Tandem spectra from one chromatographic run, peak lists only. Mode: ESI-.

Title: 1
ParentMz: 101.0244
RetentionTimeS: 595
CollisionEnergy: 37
Mz: [84.9513]
h: [100]

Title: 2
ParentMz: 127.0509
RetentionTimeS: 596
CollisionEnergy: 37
Mz: [126.9052]
h: [100]

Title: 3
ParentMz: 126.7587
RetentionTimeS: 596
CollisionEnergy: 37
Mz: [126.9052, 127.0484]
h: [100, 1]

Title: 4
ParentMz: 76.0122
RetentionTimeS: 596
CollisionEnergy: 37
Mz: [68.4974, 74.1434, 76.0122]
h: [15, 13, 100]

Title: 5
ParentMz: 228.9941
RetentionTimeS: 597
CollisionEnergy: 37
Mz: [54.2316, 63.4920, 64.9769, 67.6829, 72.4201, 85.0298, 98.5334, 103.6414, 116.4279]
h: [53, 49, 50, 50, 100, 55, 52, 48, 58]

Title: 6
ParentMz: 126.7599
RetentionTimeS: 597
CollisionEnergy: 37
Mz: [70.9761, 126.7565]
h: [60, 100]

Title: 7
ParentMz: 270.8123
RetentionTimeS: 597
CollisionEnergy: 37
Mz: [71.9748, 126.9052]
h: [7, 100]

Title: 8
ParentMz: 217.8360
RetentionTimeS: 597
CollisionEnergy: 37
Mz: [72.0386, 97.0828, 111.0534, 126.9050, 217.8361]
h: [6, 3, 3, 44, 100]

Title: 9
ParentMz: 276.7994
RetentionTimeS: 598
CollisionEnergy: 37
Mz: [126.9051, 276.7996]
h: [100, 62]

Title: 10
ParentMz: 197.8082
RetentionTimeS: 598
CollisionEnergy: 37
Mz: [54.0384, 55.9462, 130.0876, 145.9734, 150.8109, 151.0647]
h: [40, 43, 100, 45, 45, 44]

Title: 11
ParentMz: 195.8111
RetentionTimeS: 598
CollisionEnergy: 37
Mz: [74.7182, 82.1003, 115.7888, 118.5345, 126.9053, 163.3397, 175.9272]
h: [25, 20, 22, 21, 100, 20, 23]

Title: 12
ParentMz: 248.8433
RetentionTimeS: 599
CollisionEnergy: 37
Mz: [98.9492, 112.9858, 126.9053, 248.8437]
h: [100, 13, 10, 18]

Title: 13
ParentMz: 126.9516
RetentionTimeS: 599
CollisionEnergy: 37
Mz: [126.9051, 127.0512]
h: [100, 1]

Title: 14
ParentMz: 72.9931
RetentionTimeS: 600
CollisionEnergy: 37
Mz: [53.3947, 72.9933]
h: [75, 100]

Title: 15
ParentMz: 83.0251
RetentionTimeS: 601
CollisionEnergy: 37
Mz: [71.0190, 75.1345, 83.0252]
h: [21, 4, 100]

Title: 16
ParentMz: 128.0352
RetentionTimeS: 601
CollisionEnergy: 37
Mz: [105.5596, 128.0355]
h: [13, 100]

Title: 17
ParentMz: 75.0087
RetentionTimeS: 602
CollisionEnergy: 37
Mz: [72.9931, 75.0088]
h: [8, 100]

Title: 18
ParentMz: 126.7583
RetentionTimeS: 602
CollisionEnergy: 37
Mz: [126.9052]
h: [100]

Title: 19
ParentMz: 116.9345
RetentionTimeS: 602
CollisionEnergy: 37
Mz: [69.8974, 73.0297, 81.0377, 116.9347]
h: [5, 28, 4, 100]

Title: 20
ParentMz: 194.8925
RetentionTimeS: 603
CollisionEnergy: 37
Mz: [126.9052, 194.8925]
h: [100, 4]

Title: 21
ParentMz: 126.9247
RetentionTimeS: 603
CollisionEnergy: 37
Mz: [126.9052]
h: [100]

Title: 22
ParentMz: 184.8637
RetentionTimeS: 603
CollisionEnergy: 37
Mz: [80.6033, 86.0541, 125.2972, 126.9051, 184.8636]
h: [4, 5, 4, 100, 34]

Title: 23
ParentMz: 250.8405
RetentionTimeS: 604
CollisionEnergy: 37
Mz: [100.9460, 126.9051, 250.8404]
h: [100, 11, 18]

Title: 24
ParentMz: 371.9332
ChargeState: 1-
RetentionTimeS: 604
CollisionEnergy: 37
Mz: [126.9052]
h: [100]

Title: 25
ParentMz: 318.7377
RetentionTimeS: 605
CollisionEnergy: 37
Mz: [53.2540, 75.6840, 116.2669, 124.5274, 126.9052, 142.2464, 147.6374, 153.6741, 167.5368, 188.7018, 217.7955, 318.7379]
h: [4, 3, 4, 4, 48, 4, 4, 4, 5, 4, 4, 100]

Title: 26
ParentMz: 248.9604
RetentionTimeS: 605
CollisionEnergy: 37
Mz: [98.9491, 112.9858, 126.9052]
h: [100, 8, 11]

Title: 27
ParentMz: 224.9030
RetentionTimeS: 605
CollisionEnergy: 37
Mz: [109.0258, 126.9052, 224.9033]
h: [2, 100, 3]

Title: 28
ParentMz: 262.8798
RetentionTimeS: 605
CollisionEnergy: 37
Mz: [53.7892, 107.7208, 114.4944, 126.9052, 135.2848, 150.5845, 194.8921]
h: [4, 5, 6, 100, 7, 5, 35]

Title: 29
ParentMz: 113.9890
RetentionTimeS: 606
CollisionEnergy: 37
Mz: [62.2783, 71.3940, 78.5626, 82.6257, 92.5150]
h: [15, 100, 21, 17, 17]

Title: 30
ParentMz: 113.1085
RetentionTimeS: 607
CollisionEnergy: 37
Mz: [53.2271, 68.9958, 72.6185, 82.7512, 84.9908]
h: [3, 100, 4, 3, 15]

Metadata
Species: Mus musculus
Instrument: Thermo Q Exactive Plus Orbitrap
Run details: time: 60 min after glutamine; treatment: 5 mM glutamine resupply after glutamine-free medium; genotype: wild type; material: primary hepatocytes; chromatography: Other; HILICpak VT50 2D column (150 mm x 2.0 mm, 5 µm particle size, Shodex, Japan)
Study: GLS2KO vs WT mouse hepatocytes
